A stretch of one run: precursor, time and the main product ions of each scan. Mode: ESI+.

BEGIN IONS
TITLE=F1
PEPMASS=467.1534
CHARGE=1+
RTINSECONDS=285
51.9058 5
255.1008 3
269.1151 4
271.0962 3
283.0955 3
285.1117 3
301.1063 4
311.1268 3
315.1242 4
317.1365 3
325.1037 3
329.1018 4
343.1198 4
346.1307 3
347.1133 3
357.0963 4
357.1353 3
361.1320 5
371.1150 3
371.1484 3
385.1284 3
389.1224 6
393.1646 3
403.1423 4
405.1525 3
407.1384 4
417.1236 3
417.1617 4
421.1547 5
423.1643 4
431.1721 3
435.1289 5
435.1811 6
449.1397 7
449.2022 6
467.1492 100
END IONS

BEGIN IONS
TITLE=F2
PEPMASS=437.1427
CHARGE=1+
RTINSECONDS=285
253.1212 3
255.1013 3
271.0946 4
285.1098 4
299.0926 5
299.1250 4
303.1230 3
313.1065 6
313.1429 4
317.0991 4
317.1369 3
327.1204 5
331.1180 6
341.1054 5
341.1338 5
345.0941 4
345.1339 4
349.1288 3
359.1111 7
359.1505 5
363.1096 3
363.1507 4
373.1243 4
373.1706 4
375.1410 4
377.1208 5
377.1704 5
387.1111 3
387.1542 5
391.1360 5
393.1504 4
405.1165 8
405.1660 9
419.1266 7
419.1785 6
437.1376 100
END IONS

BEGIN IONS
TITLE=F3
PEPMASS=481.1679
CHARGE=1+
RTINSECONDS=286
153.0536 4
243.1015 4
271.0953 3
271.1339 3
281.1158 4
285.1105 4
297.1112 6
315.1224 5
325.1068 6
329.1038 4
335.1270 3
339.0870 3
339.1226 5
343.1196 6
353.1378 4
357.0974 4
357.1342 6
361.1259 6
367.1172 4
371.1144 6
375.1101 4
375.1488 6
385.1278 6
389.1275 5
403.1373 8
407.1415 4
417.1620 5
419.1288 3
419.1706 4
421.1544 6
431.1434 5
435.1703 5
437.1797 5
449.1487 13
463.1622 10
481.1740 100
END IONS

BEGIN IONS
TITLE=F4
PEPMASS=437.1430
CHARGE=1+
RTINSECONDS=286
227.1058 3
243.1000 3
257.1164 3
271.0945 4
285.1115 4
299.0911 3
299.1274 5
303.1218 4
313.1060 5
313.1427 4
315.1225 3
317.1018 4
327.0856 3
327.1220 4
331.1180 6
331.1543 4
341.1024 3
341.1387 4
345.0969 4
345.1357 5
359.1107 6
359.1483 5
363.1514 3
373.1282 4
377.1225 7
377.1736 4
387.1520 5
391.1346 5
391.1842 3
393.1509 5
401.1590 3
405.1138 5
405.1683 8
419.1274 6
419.1794 6
437.1378 100
END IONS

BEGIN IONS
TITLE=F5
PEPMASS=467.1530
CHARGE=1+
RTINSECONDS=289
51.9058 6
215.1053 3
255.1025 3
285.1121 3
301.1078 4
311.1301 3
313.1073 3
315.1215 3
329.1040 3
329.1405 4
339.1241 3
343.1184 5
343.1564 3
347.1176 3
357.1005 3
357.1393 3
361.1258 5
371.1134 5
371.1525 3
372.1467 3
375.1530 3
389.1217 5
389.1691 3
393.1646 4
403.1485 3
405.1508 5
407.1329 6
407.1820 3
417.1667 3
423.1655 4
431.1769 3
435.1265 5
435.1831 5
449.1391 9
449.1971 5
467.1479 100
END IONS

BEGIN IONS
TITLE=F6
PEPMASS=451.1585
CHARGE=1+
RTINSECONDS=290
239.1060 3
269.1153 3
271.0959 3
271.1327 3
273.1117 3
285.1111 5
299.0916 3
299.1274 4
301.1060 3
313.1072 6
313.1432 4
327.1220 6
329.1389 3
331.1172 6
341.1021 4
341.1389 6
345.0976 4
345.1350 8
355.1181 6
355.1541 4
359.1085 5
359.1537 4
369.1337 3
373.1263 9
377.1236 5
387.1474 5
389.1555 3
391.1412 8
401.1248 4
401.1703 3
405.1544 4
419.1362 10
419.1910 4
433.1449 9
433.1956 3
451.1607 100
END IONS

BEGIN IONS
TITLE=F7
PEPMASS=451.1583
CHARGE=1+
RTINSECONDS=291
269.1163 4
271.0967 4
273.1118 3
283.1319 4
285.1110 4
299.0915 4
299.1276 4
309.1113 4
311.1279 4
313.1065 4
327.1227 5
327.1594 4
329.1382 3
331.1164 5
341.1028 5
341.1384 4
345.1346 9
355.1177 5
355.1543 4
359.1185 4
359.1495 4
373.1304 8
373.1673 3
377.1283 4
377.1697 4
387.1480 4
389.1588 6
391.1435 7
405.1572 5
407.1309 4
407.1703 3
419.1361 10
419.1922 4
433.1452 9
433.1915 4
451.1607 100
END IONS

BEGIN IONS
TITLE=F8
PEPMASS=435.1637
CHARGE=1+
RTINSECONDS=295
241.1220 3
269.1162 6
283.0964 3
283.1311 4
287.1266 4
295.1325 4
297.1123 6
301.1089 5
301.1448 4
311.1281 7
315.1234 6
325.1084 5
325.1448 4
329.1031 6
329.1400 7
339.1234 7
343.1204 8
343.1555 5
347.1143 3
353.1409 4
357.0985 3
357.1371 10
361.1347 6
371.1142 4
371.1517 7
373.1284 4
375.1019 4
375.1490 11
385.1265 5
389.1620 7
391.1352 4
399.1407 5
403.1460 13
417.1064 4
417.1550 10
435.1698 100
END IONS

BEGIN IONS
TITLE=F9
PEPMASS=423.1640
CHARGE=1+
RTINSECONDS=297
239.1058 6
243.1011 7
245.1156 6
255.1376 6
257.0800 8
257.1155 10
271.0957 9
271.1313 10
275.0908 6
285.1098 12
299.0914 7
299.1273 15
301.1427 7
303.1220 11
313.1033 8
313.1417 8
317.1039 7
317.1378 15
327.1222 16
331.1190 14
331.1567 6
345.0974 7
345.1349 19
349.1328 11
355.1181 6
359.1496 11
363.1080 6
363.1473 15
373.1305 11
377.1605 12
379.1370 6
387.1437 11
391.1466 20
405.1085 8
405.1576 13
423.1695 100
END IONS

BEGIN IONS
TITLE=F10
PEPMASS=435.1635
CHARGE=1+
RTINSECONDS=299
231.1013 4
253.1212 3
255.1005 5
269.1154 6
271.1324 3
283.1322 5
287.0919 3
297.1127 6
301.1079 5
311.1278 7
315.1241 8
325.1075 3
325.1429 5
329.1031 5
329.1391 10
339.1233 8
343.1190 8
343.1554 5
347.1129 4
353.1375 4
357.0963 5
357.1359 13
361.1277 5
367.1187 3
371.1135 4
371.1524 7
373.1652 4
375.1100 3
375.1467 10
385.1289 5
389.1599 8
391.1353 4
391.1770 3
403.1450 11
417.1548 11
435.1695 100
END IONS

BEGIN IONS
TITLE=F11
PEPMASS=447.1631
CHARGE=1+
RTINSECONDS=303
239.1070 3
255.1017 3
271.1333 3
281.1173 3
295.0970 3
295.1336 4
299.0916 3
299.1287 3
311.1276 3
313.1074 3
313.1441 3
323.1281 6
327.1227 4
327.1596 3
341.1024 3
341.1401 6
345.1363 3
351.1230 3
355.1198 7
355.1560 4
369.0987 3
369.1354 8
369.1738 3
373.1297 5
373.1714 3
383.1479 4
385.1633 4
387.1483 7
397.1342 3
401.1605 8
403.1764 3
411.1479 3
415.1429 7
429.1531 9
429.2068 4
447.1672 100
END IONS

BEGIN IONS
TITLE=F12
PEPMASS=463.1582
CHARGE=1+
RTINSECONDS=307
283.1324 2
297.1118 2
299.1280 2
311.1281 2
313.1442 3
321.1119 2
325.1086 4
325.1436 2
339.1242 4
339.1604 3
343.1193 3
343.1562 2
353.1414 3
357.1361 4
367.1201 3
367.1557 3
371.1564 3
375.1466 2
381.1346 3
385.1263 5
385.1702 2
389.1294 2
399.1413 3
399.1846 2
403.1374 4
403.1837 3
413.1256 2
413.1682 2
417.1524 4
419.1736 4
431.1321 5
431.1870 3
435.1750 2
445.1523 5
445.1997 4
463.1563 100
END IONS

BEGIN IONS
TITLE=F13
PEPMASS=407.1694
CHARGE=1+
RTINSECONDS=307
227.1065 7
241.1215 6
243.1008 8
255.1017 9
257.1161 7
269.0807 6
269.1157 10
273.1100 9
283.0941 7
283.1333 9
287.0927 10
287.1256 11
297.1113 6
301.1073 12
301.1387 13
311.1279 9
315.1237 12
315.1599 9
319.1184 8
325.1437 8
329.1021 12
329.1393 19
333.1369 10
343.1546 12
347.1130 15
347.1533 13
357.1360 9
361.1317 10
361.1650 13
363.1397 10
371.1478 8
375.1087 10
375.1518 18
389.1159 8
389.1608 19
407.1736 100
END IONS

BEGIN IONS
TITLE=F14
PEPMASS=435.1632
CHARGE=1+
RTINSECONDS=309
231.1019 3
241.1229 3
253.1229 3
255.1010 4
269.1150 5
271.0970 3
273.1135 3
283.0927 3
283.1334 5
285.1131 3
287.1256 4
293.1191 3
297.1133 7
301.1449 4
311.1287 6
315.1246 8
325.1086 4
325.1446 3
329.1041 5
329.1404 8
339.1244 7
343.1211 6
343.1570 4
347.1517 3
357.1365 11
361.1275 4
371.1490 4
373.1612 3
375.1457 9
385.1290 5
389.1587 5
403.1407 8
403.1948 3
417.1521 7
417.2071 4
435.1672 100
END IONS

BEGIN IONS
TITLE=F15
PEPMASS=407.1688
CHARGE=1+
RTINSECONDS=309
227.1049 6
241.1218 7
243.1007 6
245.1159 7
255.1014 6
257.1170 6
259.1329 6
269.1156 10
273.1107 10
283.1333 10
285.1115 7
287.0898 8
287.1244 8
297.1128 10
301.1073 12
301.1391 12
311.1294 10
315.1248 9
315.1567 7
319.1563 7
329.1033 12
329.1403 20
333.1385 11
343.1561 16
347.1132 15
347.1490 16
357.1313 10
361.1241 8
361.1651 13
363.1436 9
371.1512 8
375.1094 7
375.1535 18
389.1165 10
389.1601 18
407.1722 100
END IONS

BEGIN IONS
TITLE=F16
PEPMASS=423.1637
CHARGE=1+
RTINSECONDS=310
215.1053 6
229.1220 5
243.1003 5
257.1166 8
259.1321 5
271.0955 6
271.1331 5
275.1282 6
281.1165 5
285.1117 13
289.1059 5
289.1424 5
299.0919 5
299.1276 12
303.1227 9
313.1069 8
313.1424 6
317.1031 8
317.1382 12
327.1226 12
331.1187 8
331.1559 5
345.0970 5
345.1346 17
349.1271 6
355.1185 5
359.1501 11
363.1026 7
363.1442 12
373.1280 10
377.1605 10
379.1293 5
387.1420 6
391.1401 12
405.1518 12
423.1678 100
END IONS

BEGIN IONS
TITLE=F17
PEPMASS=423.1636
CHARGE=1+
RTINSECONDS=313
215.1049 5
229.0852 5
239.1056 5
243.1002 5
257.1168 9
271.0955 5
271.1329 8
281.1163 6
285.1122 10
289.1053 5
299.0924 6
299.1277 13
301.1438 5
303.0867 5
303.1236 9
313.1067 10
313.1436 5
317.1027 6
317.1384 11
327.1224 13
331.1193 9
331.1547 6
345.0969 5
345.1343 16
349.1290 6
355.1172 5
359.1495 9
363.1074 5
363.1489 13
373.1284 8
377.1582 8
379.1304 6
387.1439 5
391.1443 12
405.1515 10
423.1684 100
END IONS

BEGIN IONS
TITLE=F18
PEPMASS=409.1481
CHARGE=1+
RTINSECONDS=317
227.1048 5
229.1211 4
231.1009 4
243.1004 7
245.1142 4
257.1158 5
259.1318 4
269.1147 4
271.0946 8
271.1316 6
285.1110 9
285.1469 4
289.1041 8
299.0910 5
299.1271 7
303.1223 10
313.1065 7
313.1431 8
317.1007 8
317.1380 7
321.1334 4
331.1177 13
331.1533 7
335.1137 6
345.1327 8
345.1704 4
349.1290 13
359.1124 6
363.1414 10
373.1206 5
373.1652 5
377.1229 9
377.1725 8
391.1336 10
391.1835 6
409.1439 100
END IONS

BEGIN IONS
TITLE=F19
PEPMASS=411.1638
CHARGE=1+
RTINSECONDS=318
203.1053 34
213.0894 32
215.1047 31
227.1054 31
231.1014 48
233.0796 34
235.0948 40
241.1208 35
245.1155 42
255.1014 44
259.0945 51
269.1166 36
271.1310 34
273.1118 84
283.0955 44
287.0896 34
287.1262 77
291.1197 63
301.1058 60
305.1370 54
315.1212 78
315.1582 34
319.1167 49
333.1332 100
337.1336 43
343.1179 52
347.1495 39
351.1125 36
351.1520 65
361.1249 55
365.1680 46
375.1442 38
379.0985 31
379.1419 56
383.1507 41
393.1649 60
END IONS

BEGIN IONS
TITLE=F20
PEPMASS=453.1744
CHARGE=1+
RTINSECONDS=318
217.0858 33
241.0854 33
257.1169 34
269.1167 37
271.1332 33
273.1126 54
283.0965 33
287.1274 42
297.1107 49
301.1067 46
301.1448 37
303.1242 41
311.1284 46
313.1444 32
315.1225 76
329.1026 35
329.1392 78
333.1356 47
339.1224 34
343.1186 73
343.1544 35
347.1151 37
347.1512 49
357.1341 95
361.1284 72
371.1486 39
375.1414 88
379.1433 50
385.1316 35
389.1626 53
391.1741 33
393.1567 44
403.1450 38
409.1479 40
421.1551 71
435.1678 100
END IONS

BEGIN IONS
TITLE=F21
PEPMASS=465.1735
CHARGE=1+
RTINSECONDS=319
203.1046 2
229.0852 2
243.1001 2
271.0955 2
281.1176 2
283.1323 2
285.1116 4
299.0912 3
299.1268 3
309.1107 2
309.1460 2
313.1063 2
313.1435 3
325.1418 2
327.1213 4
331.1186 3
341.1378 4
345.1343 3
355.1176 5
355.1544 2
359.1497 3
369.1336 5
373.1288 3
373.1658 3
387.1432 6
391.1451 3
403.1726 4
405.1090 3
405.1577 4
415.1422 3
419.1739 3
421.1464 2
433.1503 7
447.1257 3
447.1674 6
465.1801 100
END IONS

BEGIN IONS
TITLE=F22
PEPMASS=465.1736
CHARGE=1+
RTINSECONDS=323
155.0693 3
255.1010 3
257.1160 3
267.1002 3
281.1159 3
285.1106 4
297.1472 3
299.1264 4
313.1062 4
313.1435 5
317.1375 3
327.1207 5
331.1173 3
341.1004 3
341.1363 4
345.1338 3
351.1208 3
355.1171 5
355.1540 3
359.1120 4
359.1466 5
369.1318 4
373.1264 6
387.1453 8
391.1392 4
403.1737 5
405.1185 3
405.1612 6
415.1355 4
419.1722 3
421.1421 5
433.1068 3
433.1508 9
447.1248 3
447.1667 8
465.1805 100
END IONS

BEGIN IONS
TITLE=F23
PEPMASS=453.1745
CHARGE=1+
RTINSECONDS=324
215.1072 42
217.0858 46
231.1004 43
257.1169 43
259.0962 37
269.1180 43
271.1338 41
273.1127 50
283.0983 43
285.1125 41
287.0913 40
287.1285 51
297.1132 50
301.1085 40
301.1448 43
311.1288 40
313.1446 55
315.1247 79
325.1086 46
329.1400 80
333.1339 62
339.1231 49
343.1192 73
343.1552 46
347.1548 43
357.1351 97
361.1310 81
375.1472 100
379.1421 45
389.1638 46
393.1591 77
403.1388 72
407.1740 54
421.1137 38
421.1550 69
435.1661 71
END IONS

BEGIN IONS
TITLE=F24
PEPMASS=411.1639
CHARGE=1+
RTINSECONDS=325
191.1069 10
201.0912 9
205.0855 9
217.0854 8
219.1013 9
227.1074 10
231.0998 13
241.0864 9
243.1018 9
245.0810 10
245.1159 12
247.0961 10
255.1017 11
259.0948 12
261.1125 9
269.1179 10
273.1103 16
283.0960 12
287.0921 9
287.1242 16
291.1219 14
297.1129 11
301.1091 11
305.1372 18
315.1243 20
319.1235 11
333.1335 28
337.1406 12
347.1517 11
351.1506 19
361.1269 15
365.1342 9
365.1777 14
379.1452 11
393.1625 17
411.1689 100
END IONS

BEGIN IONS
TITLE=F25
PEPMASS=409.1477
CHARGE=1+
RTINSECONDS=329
229.1216 5
241.1229 4
243.1010 5
257.1161 6
261.1101 4
271.0951 6
271.1326 5
275.1253 5
285.1118 8
285.1483 4
289.1041 7
299.0925 4
299.1285 5
303.1238 10
303.1591 4
313.1133 5
313.1389 6
317.1033 7
317.1401 6
327.1606 4
331.1187 11
331.1550 8
345.1377 5
345.1670 5
349.1288 10
359.1133 5
359.1526 5
363.1404 7
363.1840 4
365.1534 5
373.1667 4
377.1196 7
377.1737 5
391.1318 7
391.1803 7
409.1437 100
END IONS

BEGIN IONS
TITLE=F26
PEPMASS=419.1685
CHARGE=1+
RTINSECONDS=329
241.1213 4
255.1020 4
269.1173 3
271.1315 4
281.1164 4
285.1135 5
295.1341 6
297.1487 4
299.0927 4
299.1282 8
309.1140 4
313.1077 6
313.1443 11
323.1289 6
327.1241 6
327.1537 6
331.1551 6
337.1449 3
341.1029 5
341.1408 10
345.1363 7
355.1193 4
355.1548 7
359.1136 7
359.1522 12
369.1331 5
373.1285 4
373.1676 9
375.1418 4
383.1468 4
387.1087 4
387.1510 9
401.1212 3
401.1627 11
401.2018 3
419.1731 100
END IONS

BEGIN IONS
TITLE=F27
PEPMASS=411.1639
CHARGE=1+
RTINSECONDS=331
167.0697 8
213.0903 8
217.0859 8
217.1217 9
227.1058 8
229.1210 8
231.1005 14
241.1222 9
245.1149 13
253.1203 8
255.1008 10
257.1164 9
259.0956 12
269.1163 11
273.1116 18
279.1323 8
283.0969 9
287.0920 10
287.1258 16
291.1230 13
297.1124 10
301.1075 13
305.1385 12
315.1222 17
319.1167 15
329.1389 9
333.1308 20
337.1396 13
347.1522 10
351.1534 15
361.1248 13
365.1701 10
375.1452 10
379.1527 16
393.1539 13
411.1660 100
END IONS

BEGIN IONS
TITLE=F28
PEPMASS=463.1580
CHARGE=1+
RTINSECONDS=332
271.1331 2
283.0971 2
285.1115 2
297.1108 3
299.1287 2
311.1289 3
313.1440 2
315.1233 2
325.1088 2
325.1449 3
329.1397 4
339.1237 3
341.1405 2
343.1199 2
343.1574 2
353.1030 2
353.1381 2
357.1288 5
357.1687 2
367.1546 3
371.1149 2
371.1485 3
385.1300 3
385.1669 4
389.1649 3
399.1828 2
401.1549 3
403.1423 4
403.1851 4
417.1583 2
419.1669 4
431.1281 4
431.1844 4
445.1400 5
445.1967 4
463.1525 100
END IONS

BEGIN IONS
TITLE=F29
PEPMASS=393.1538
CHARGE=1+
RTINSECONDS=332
227.1059 5
231.1010 4
241.1221 4
245.1160 5
255.1008 6
255.1376 4
259.0954 5
259.1310 5
269.1179 6
271.1319 4
273.1108 8
283.1328 4
287.1291 9
297.1128 5
297.1500 4
301.1069 8
301.1407 6
305.1406 4
311.1289 3
315.1247 12
315.1607 4
319.1211 4
329.1417 7
331.1517 5
333.1369 12
333.1729 4
343.1193 6
343.1583 4
347.1519 9
357.1349 5
357.1747 4
361.1324 9
361.1775 4
375.1463 11
375.1843 5
393.1555 100
END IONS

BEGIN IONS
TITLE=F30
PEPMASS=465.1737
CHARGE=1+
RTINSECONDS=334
167.0687 3
205.0837 3
285.1113 4
295.0939 3
295.1311 3
299.1266 5
309.1099 3
311.1269 3
313.1063 3
313.1414 4
323.1257 3
327.1208 7
327.1581 3
337.1065 3
341.0998 3
341.1367 5
343.1531 3
345.1308 5
355.1176 3
355.1529 3
359.1479 4
369.1314 5
369.1681 3
373.1264 6
373.1647 3
387.1399 7
391.1398 4
401.1582 3
403.1754 4
405.1563 5
415.1407 3
421.1885 4
429.1530 3
433.1553 7
447.1632 7
465.1794 100
END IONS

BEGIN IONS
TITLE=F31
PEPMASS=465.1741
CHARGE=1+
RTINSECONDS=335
219.1007 3
269.1156 2
283.1317 3
299.1270 5
309.1147 4
313.1056 3
315.1225 3
323.1259 3
327.0844 2
327.1219 6
331.1181 3
337.1060 3
341.1004 3
341.1371 5
341.1737 3
345.1329 4
355.1163 4
355.1535 3
359.1131 3
359.1490 4
369.1317 5
369.1690 2
373.1292 3
373.1646 2
387.1440 7
389.1207 2
391.1409 3
401.1617 3
403.1736 3
405.1144 2
405.1539 6
415.1379 3
421.1881 3
433.1513 6
447.1614 7
465.1787 100
END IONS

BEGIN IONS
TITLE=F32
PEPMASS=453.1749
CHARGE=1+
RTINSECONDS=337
163.0736 5
181.0846 5
189.0889 5
205.0843 5
229.0840 5
255.1008 6
269.1164 8
273.1109 7
285.1107 5
287.0886 6
287.1248 9
297.1109 7
299.1252 5
301.1062 5
311.1259 9
315.1211 11
329.1012 7
329.1367 10
333.1337 8
339.1205 7
343.1162 13
343.1526 5
347.1490 8
357.1313 9
361.1224 11
371.1472 6
375.1426 13
379.1429 6
389.1613 5
393.1174 6
393.1597 8
403.1357 7
407.1752 5
421.1524 11
435.1660 11
453.1805 100
END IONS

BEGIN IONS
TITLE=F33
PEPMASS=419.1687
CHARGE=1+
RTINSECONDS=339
253.1219 3
267.1018 3
269.1172 3
271.0960 4
271.1303 4
281.1169 5
285.1107 5
285.1462 4
295.1324 5
299.0925 3
299.1284 6
313.1079 5
313.1444 10
323.1291 5
327.1239 6
327.1602 6
331.1197 3
331.1556 5
337.1448 3
341.1029 5
341.1404 11
345.1360 5
355.1547 6
357.1710 3
359.1108 5
359.1495 11
369.1310 3
373.1285 4
373.1674 6
375.1378 4
383.1510 3
387.1013 4
387.1458 7
401.1578 7
401.2003 3
419.1718 100
END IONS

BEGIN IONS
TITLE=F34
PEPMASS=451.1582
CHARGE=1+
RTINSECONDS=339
271.1330 3
283.1320 3
285.1112 3
285.1486 3
295.0954 3
299.1266 4
303.1221 3
309.1467 3
313.1073 5
313.1418 5
317.1373 4
327.1216 6
327.1583 4
331.1156 4
331.1530 3
341.1012 3
341.1385 5
345.1324 7
355.1198 4
355.1516 5
359.1132 4
359.1494 5
373.1250 7
373.1620 5
377.1200 3
387.1427 3
387.1801 3
389.1560 3
391.1371 6
407.1670 5
415.1778 3
419.1302 7
419.1758 3
433.1409 5
433.1973 4
451.1534 100
END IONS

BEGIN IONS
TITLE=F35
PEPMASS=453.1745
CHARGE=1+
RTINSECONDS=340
155.0696 6
163.0742 6
177.0901 5
245.1154 5
259.1320 5
269.1170 5
271.0946 5
273.1113 6
283.1324 5
287.0911 5
287.1267 6
297.1115 8
301.1061 6
301.1430 6
313.1434 4
315.1217 12
325.1067 5
329.1017 6
329.1389 7
333.1348 6
339.1231 4
343.1168 8
343.1548 6
347.1132 5
347.1499 7
357.1325 12
361.1277 9
371.1101 5
375.1415 11
379.1429 5
393.1628 8
403.1421 5
417.1561 4
421.1522 10
435.1691 7
453.1800 100
END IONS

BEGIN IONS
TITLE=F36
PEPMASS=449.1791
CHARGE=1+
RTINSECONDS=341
269.1154 32
283.1315 51
285.1105 36
297.1129 45
297.1445 46
301.1057 45
301.1420 39
311.0901 32
311.1266 79
315.1224 56
325.1057 36
325.1419 74
327.1201 32
327.1570 33
329.1021 39
329.1380 60
339.1220 64
339.1589 44
343.1165 64
343.1530 92
353.1369 75
357.1322 82
357.1692 45
371.1108 37
371.1489 100
375.1405 49
385.1653 43
387.1789 36
389.1159 48
389.1610 70
399.1417 51
403.1735 60
405.1455 56
417.1561 79
431.1217 47
431.1706 61
END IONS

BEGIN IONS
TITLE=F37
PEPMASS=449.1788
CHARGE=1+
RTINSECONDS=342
269.1161 44
283.0973 51
283.1302 52
285.1112 34
285.1493 38
287.1264 34
297.1109 41
299.1274 32
301.1423 42
311.0894 36
311.1264 74
313.1410 40
315.1231 41
325.1064 33
325.1420 100
329.1012 33
329.1379 70
339.1214 67
343.1170 49
343.1531 76
353.1372 68
357.1333 75
357.1697 35
371.1121 36
371.1485 79
375.1414 40
385.1650 68
389.1211 33
389.1616 69
399.1423 43
403.1764 44
405.1444 48
405.1945 37
417.1059 37
417.1566 76
431.1700 97
END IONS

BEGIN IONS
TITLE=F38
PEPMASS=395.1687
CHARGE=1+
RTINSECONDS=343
215.1044 10
219.0991 10
229.1204 13
243.1016 13
243.1379 11
245.1150 10
247.0945 10
247.1315 10
257.0786 10
257.1162 20
261.1099 11
271.0955 12
271.1320 19
275.0877 13
275.1265 19
285.1104 22
285.1449 11
289.1056 14
289.1414 20
299.1261 19
303.0850 10
303.1222 19
313.1058 10
317.0999 11
317.1367 35
321.1350 10
331.1526 12
335.1133 14
335.1512 20
345.1313 20
359.1475 14
363.1047 12
363.1447 22
377.1148 11
377.1598 20
395.1720 100
END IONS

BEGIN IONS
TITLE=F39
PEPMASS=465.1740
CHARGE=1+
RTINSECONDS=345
257.1157 2
269.1165 2
283.1314 3
285.1110 3
299.1262 4
309.1115 3
313.1056 3
313.1436 3
315.1222 2
323.1250 3
325.1440 3
327.1219 5
327.1580 3
331.1540 2
341.1371 5
345.1324 4
355.1170 5
355.1539 3
359.1120 2
359.1487 5
369.1334 5
373.1253 5
373.1650 3
383.1472 2
387.1430 4
391.1423 3
403.1711 3
405.1155 2
405.1553 5
415.1376 2
419.1718 3
421.1459 3
421.1842 3
433.1478 6
447.1612 6
465.1768 100
END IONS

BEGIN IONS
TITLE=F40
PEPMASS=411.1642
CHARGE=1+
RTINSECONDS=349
159.0788 6
163.0735 7
201.0900 6
207.1005 6
217.1208 6
219.0993 6
227.1056 6
231.1007 12
241.1208 6
245.1152 8
255.1009 9
257.1156 7
259.0949 9
259.1317 6
263.0894 6
269.1148 6
273.0749 7
273.1094 14
277.1055 6
283.0947 7
287.1267 10
291.1222 12
301.1049 13
305.1388 11
315.1221 12
319.1182 15
333.1328 18
337.1374 10
343.1164 6
351.1481 15
361.1280 11
365.1342 6
365.1679 8
379.1410 9
393.1645 7
411.1682 100
END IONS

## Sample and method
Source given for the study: environmental samples
Instrument: Q Exactive
Setting: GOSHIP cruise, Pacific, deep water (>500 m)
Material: deep seawater dissolved organic matter
Dataset: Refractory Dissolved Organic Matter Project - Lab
